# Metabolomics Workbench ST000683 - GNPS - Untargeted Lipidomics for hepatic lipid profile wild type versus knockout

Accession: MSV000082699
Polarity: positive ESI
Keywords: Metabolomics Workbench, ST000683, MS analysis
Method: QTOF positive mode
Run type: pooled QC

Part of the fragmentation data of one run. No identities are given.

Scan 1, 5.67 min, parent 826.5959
808.5842 100.0
184.0732 20.6
643.4708 19.9
767.4609 19.0
768.5568 2.4

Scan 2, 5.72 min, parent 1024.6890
1024.6783 100.0
1006.6685 54.7
520.5085 44.7
844.6149 12.3
538.5204 11.4
264.2682 7.5
862.6240 6.6
502.4982 6.0
682.5590 4.8
700.5722 2.0
802.5316 1.2

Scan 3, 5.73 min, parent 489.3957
489.3948 100.0
429.3724 63.6
177.0897 10.3
149.0978 5.7
177.1110 5.4
131.0847 4.7
487.8413 3.7
317.0950 3.6
233.1529 3.4
373.3240 3.3
163.0717 3.2
137.0992 3.2
289.2189 2.9
411.3683 2.7
364.3426 2.6
191.1416 2.6
345.2770 2.5
317.2370 2.4
299.2634 2.3
165.0890 2.3
401.3716 2.0
383.3441 2.0
187.1491 1.9
179.1042 1.4
364.3668 1.3
359.2874 1.3

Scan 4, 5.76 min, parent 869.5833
869.5901 100.0
782.5624 26.9
810.4479 13.6
782.6108 10.0
809.4603 9.1
781.5439 8.1
86.0715 5.4
802.5403 4.6
778.5156 3.7
810.4996 3.3
502.3312 3.2
756.5814 3.0
809.5034 2.6
476.2969 2.5
184.0767 2.3
781.5753 2.0
779.5004 2.0
686.4708 1.9
756.5515 1.8
851.6053 1.8
573.4623 1.7
780.5366 1.7
810.5298 1.5
803.5504 1.5
803.5731 1.5
780.5599 1.5
739.5541 1.5
725.5918 1.5

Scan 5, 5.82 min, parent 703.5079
184.0727 100.0
685.5646 20.8
124.9998 9.6
701.3354 8.9
184.9609 6.0
86.0976 3.9
185.1665 3.0
184.8554 2.9
166.0625 2.1

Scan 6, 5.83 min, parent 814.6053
756.5532 100.0
814.6055 27.9
184.0726 12.0

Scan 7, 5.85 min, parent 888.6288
830.5670 100.0
888.6197 32.1
628.5390 23.4
184.0720 7.8
627.5375 4.5

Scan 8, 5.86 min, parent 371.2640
371.2653 100.0
162.9472 36.2
362.2607 29.2
264.2704 13.7
86.1004 9.4
264.2571 7.7
241.1798 6.6
129.0520 6.0
222.0154 4.7
222.0280 4.7
57.0733 2.4
362.7621 2.0
294.2154 1.8
259.1923 1.7
136.9306 1.2

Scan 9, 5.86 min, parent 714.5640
703.5786 100.0
573.4836 60.4
666.4843 36.0
184.0741 32.5
542.4937 19.6
704.5628 7.6
520.4980 5.3
685.5731 4.5
667.5031 4.2
704.6004 4.1
502.5107 2.3
543.4950 2.0

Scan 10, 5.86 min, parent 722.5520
722.5483 100.0
520.5076 8.8
693.0091 6.6
502.4944 6.1
693.5054 2.3
682.4347 1.7
184.0763 1.7
652.4330 1.5
682.4659 1.4
280.2630 1.3
462.7837 1.0
631.0177 0.9
264.2668 0.8
503.5052 0.7
521.5093 0.6
693.0594 0.6
371.2616 0.5

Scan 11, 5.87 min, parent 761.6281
703.5760 100.0
184.0729 22.2
761.6294 16.2

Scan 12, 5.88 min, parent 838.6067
780.5554 100.0
838.6061 21.2
184.0737 10.7

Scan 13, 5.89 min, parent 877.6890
703.5762 100.0
877.6882 92.7
184.0733 23.5

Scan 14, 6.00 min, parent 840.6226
782.5696 100.0
840.6210 20.5
184.0730 11.5

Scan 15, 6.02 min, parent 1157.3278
1157.3284 100.0
804.5517 38.7
805.5573 18.6
728.5276 13.5
751.5738 11.9
726.5587 10.3
725.5547 9.5
806.5588 7.9
752.5820 7.6
766.5366 7.6
753.5764 6.6
779.5373 5.8
782.5610 4.8
727.5574 4.2
778.5405 3.4
745.4866 3.4
621.4874 3.1
802.5359 2.6
783.5853 2.2
746.4708 2.0
729.5660 1.8
780.5347 1.6
668.4835 1.5
746.5067 1.5
807.5860 1.5
803.5287 1.5
1126.3204 1.4
692.4818 1.3

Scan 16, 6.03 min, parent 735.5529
676.5257 100.0
552.5298 52.5
528.5112 20.6
706.0197 20.1
502.4964 17.8
520.5089 15.4
184.0735 10.9
546.5215 10.7
522.5201 8.8
308.3054 5.6
733.2624 5.2
280.2623 5.2
670.3503 4.9
708.4579 4.8
547.5295 4.7
594.4977 4.4
346.0182 4.4
185.0749 4.3
529.5220 3.8

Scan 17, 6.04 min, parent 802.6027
744.5511 100.0
743.4619 63.1
619.4673 58.2
184.0728 17.4
219.1750 7.1
597.4821 6.5
220.1766 3.2
785.5315 3.0
487.2294 2.4
146.9805 2.4
799.9908 2.0

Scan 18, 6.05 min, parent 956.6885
782.5713 100.0
956.6808 96.9
184.0726 11.8

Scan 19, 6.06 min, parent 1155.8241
1155.8145 100.0
751.5785 89.3
804.5546 49.1
725.5569 36.0
778.5370 22.7
752.5683 20.0
829.5651 16.1
666.4893 15.0
752.5954 12.2
828.5598 11.7
779.5260 11.4
753.5536 11.2
767.5508 10.7
727.5841 9.8
726.5598 8.7
725.5894 8.0
754.5259 7.1
542.4740 7.0
828.5331 6.2
766.5082 5.9
692.5070 5.6
804.4921 4.9
796.5533 4.8
782.5973 4.8
727.5507 4.6
692.4833 4.5
805.5954 3.7
804.5927 3.6

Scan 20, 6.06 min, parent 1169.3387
1169.3477 100.0
751.5700 66.5
804.5470 37.6
752.5735 36.0
804.5721 18.5
805.5743 12.2
727.5757 7.6
802.5442 7.0
692.4882 7.0
754.5396 6.8
726.5488 6.2
805.5406 6.0
778.5150 6.0
728.5486 5.8
828.5669 5.7
792.5726 5.6
778.5515 4.6
769.4666 4.1
621.4760 4.1
753.5848 4.1
725.5764 4.0
828.5486 3.8
746.4672 3.6
1152.7512 3.4
184.0705 3.1
692.5080 3.0
831.5720 2.9
828.5924 2.9

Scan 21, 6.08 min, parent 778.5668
719.4634 100.0
595.4680 86.9
184.0728 21.3
573.4821 14.9
146.9792 8.4
751.5585 4.6
727.5640 4.0

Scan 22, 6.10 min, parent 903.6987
729.5890 100.0
903.7074 94.9
184.0724 22.1
843.4954 3.0
804.5521 2.5
478.3304 2.2

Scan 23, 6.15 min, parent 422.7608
367.1927 100.0
422.7585 31.2
419.2530 9.8
295.1902 6.2
86.0958 5.8
124.9957 4.0
368.1985 3.4
181.0272 3.2

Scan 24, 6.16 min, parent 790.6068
732.5524 100.0
184.0727 27.2
649.5161 3.7

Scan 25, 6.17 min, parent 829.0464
770.4776 100.0
646.4881 78.2
645.4849 62.6
769.4773 51.8
770.5769 10.1
806.5684 8.3
829.0508 7.7
623.5109 6.6
624.5076 6.5
146.9819 4.8
184.0735 4.1
771.5540 3.4
513.2486 2.1

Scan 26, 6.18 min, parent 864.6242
806.5693 100.0
864.6232 17.7
184.0731 10.3

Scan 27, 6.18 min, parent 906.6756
806.5693 100.0
906.6675 76.8
629.5457 66.3
732.5525 27.4
184.0740 18.2
846.5140 3.3
848.6097 3.0
846.5352 2.8
603.5386 2.5
764.5469 2.4
889.6218 2.2
862.5313 2.2

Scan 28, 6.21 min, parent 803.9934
621.4819 100.0
745.4750 87.2
782.5654 36.1
783.5720 31.0
184.0724 27.6
784.5800 13.7
801.9718 8.9
599.4911 6.7
758.5491 5.8
599.5130 4.3
146.9832 3.9
185.0780 2.9
313.2750 2.8
526.3151 2.7
489.2271 2.1
758.5957 2.0

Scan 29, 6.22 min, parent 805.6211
746.4789 100.0
622.4885 95.5
184.0733 81.0
621.4834 12.8
745.4752 8.6
600.5117 7.5
146.9813 5.1
782.5805 4.1

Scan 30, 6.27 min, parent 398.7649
319.1989 100.0
295.1912 35.7
163.0120 5.9
124.9940 5.2

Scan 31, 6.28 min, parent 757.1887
184.0730 100.0
185.0733 14.3
124.9947 4.1

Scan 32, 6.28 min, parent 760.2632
184.0727 100.0
185.0756 48.1
186.0771 22.5
758.1490 8.8
124.9994 5.9
86.0976 2.1

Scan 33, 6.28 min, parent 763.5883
763.5840 100.0
623.5039 16.8
184.0722 6.5
186.0773 5.1
185.0742 4.8
187.0816 1.8
579.5412 1.4
760.5961 1.3
760.5665 1.3
188.0795 0.5

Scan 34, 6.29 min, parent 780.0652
721.4774 100.0
597.4822 84.6
759.5718 29.3
184.0733 21.2
575.5017 20.3
758.5748 16.5
760.5685 8.4
146.9809 7.8
778.0690 4.3

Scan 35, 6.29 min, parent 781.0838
722.4802 100.0
598.4851 69.4
721.4785 49.9
184.0731 44.9
597.4872 40.6
576.5067 20.5
758.5608 17.9
146.9813 14.3
575.4974 10.7
779.0651 5.1

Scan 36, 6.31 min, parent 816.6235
758.5693 100.0
816.6166 22.1
184.0724 12.4

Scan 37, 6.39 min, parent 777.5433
777.5491 100.0
502.3313 14.9
478.3283 13.3
758.5565 9.5
184.0749 8.2
575.5033 5.1
579.5322 4.3
605.5623 3.0
759.5833 3.0
737.4386 3.0
718.5090 2.9
649.4137 2.0
746.5579 1.9
649.4345 1.9
502.2567 1.8
768.5565 1.5
443.2600 1.4
576.4948 1.3
761.4381 1.3
579.5640 1.0
479.3480 0.9
769.5663 0.8
737.4846 0.7
479.3279 0.6
86.0962 0.5

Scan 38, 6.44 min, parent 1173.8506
806.5632 100.0
1173.8414 83.6
780.5485 74.9
784.5863 66.7
758.5685 57.5
782.5649 34.9
781.5513 33.1
807.5671 24.5
783.5648 20.7
808.5701 16.5
804.5501 16.4
184.0714 14.6
759.5627 13.1
830.5589 12.0
805.5485 11.4
746.5831 9.3
747.4877 9.0
809.5901 8.4
831.5546 7.0
759.5835 6.9
722.4762 5.5
785.5952 5.4
623.5073 5.1
786.5941 5.1
785.5676 4.9
621.4744 4.0
805.5732 3.3
760.5882 3.1

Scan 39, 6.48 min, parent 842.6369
784.5868 100.0
842.6387 20.2
184.0735 11.8

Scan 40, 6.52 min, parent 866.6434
808.5849 100.0
866.6351 24.1
184.0729 10.1

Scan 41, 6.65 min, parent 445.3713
445.3658 100.0
417.3743 13.3
427.3534 12.9
385.3611 11.0
403.3558 10.6
137.0584 8.1
139.0768 7.8
399.3696 7.2
385.3434 6.5
263.1857 6.4
69.0685 5.9
221.1179 5.9
151.0848 5.7
415.7769 5.4
165.0599 5.1
329.2463 4.8
95.0827 4.2
109.0646 4.1
428.3704 4.1
399.3478 3.9
333.2549 3.6
175.1157 3.5
307.3042 3.5
165.0863 3.4
161.1298 3.3
133.1052 3.0
221.1599 2.9
121.1055 2.9

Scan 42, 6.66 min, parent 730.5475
589.5164 100.0
184.0732 29.3
185.0785 2.6
601.5215 2.3

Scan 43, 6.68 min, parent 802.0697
744.5903 100.0
184.0729 22.0
743.5580 9.7
743.5855 8.5
185.0742 4.9
785.5748 4.4
219.1778 4.2
802.0748 3.9
791.5635 3.5
796.6146 2.5
782.5554 2.5

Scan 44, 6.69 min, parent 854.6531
796.5986 100.0
184.0721 17.9
795.6219 6.6
767.5804 5.2
771.5745 3.2
795.6052 3.2
769.6038 3.0
185.0781 2.2

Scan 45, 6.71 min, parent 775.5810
386.2753 100.0
385.2733 95.3
634.5286 55.8
390.2757 51.8
391.2815 42.4
184.0724 33.3
768.5869 16.8
760.5844 13.7
185.0768 10.4
509.2838 8.5
186.0779 6.6
508.2822 5.4
757.5270 4.8
635.5348 4.3
769.5799 4.1

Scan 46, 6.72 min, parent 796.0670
184.0733 100.0
185.0762 15.8
186.0771 3.6
124.9994 2.9

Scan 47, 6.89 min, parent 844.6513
786.6013 100.0
844.6473 27.2
184.0735 12.6

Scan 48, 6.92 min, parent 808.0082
749.5089 100.0
625.5124 81.2
184.0739 26.0
603.5344 18.4
787.6047 18.1
786.6006 12.0
146.9821 6.8
788.6053 6.8
806.0081 3.2

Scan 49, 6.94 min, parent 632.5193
597.4838 100.0
615.5020 59.6
337.2710 39.6
335.2600 23.6
261.2238 7.7
339.2895 4.9
243.2112 3.8
523.4474 2.3

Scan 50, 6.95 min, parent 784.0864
184.0734 100.0
185.0765 4.6
760.5729 2.8
782.0596 2.3
124.9988 2.0

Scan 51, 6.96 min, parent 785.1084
184.0732 100.0
185.0760 11.1
782.5629 5.0
760.5826 2.6
761.5869 2.5
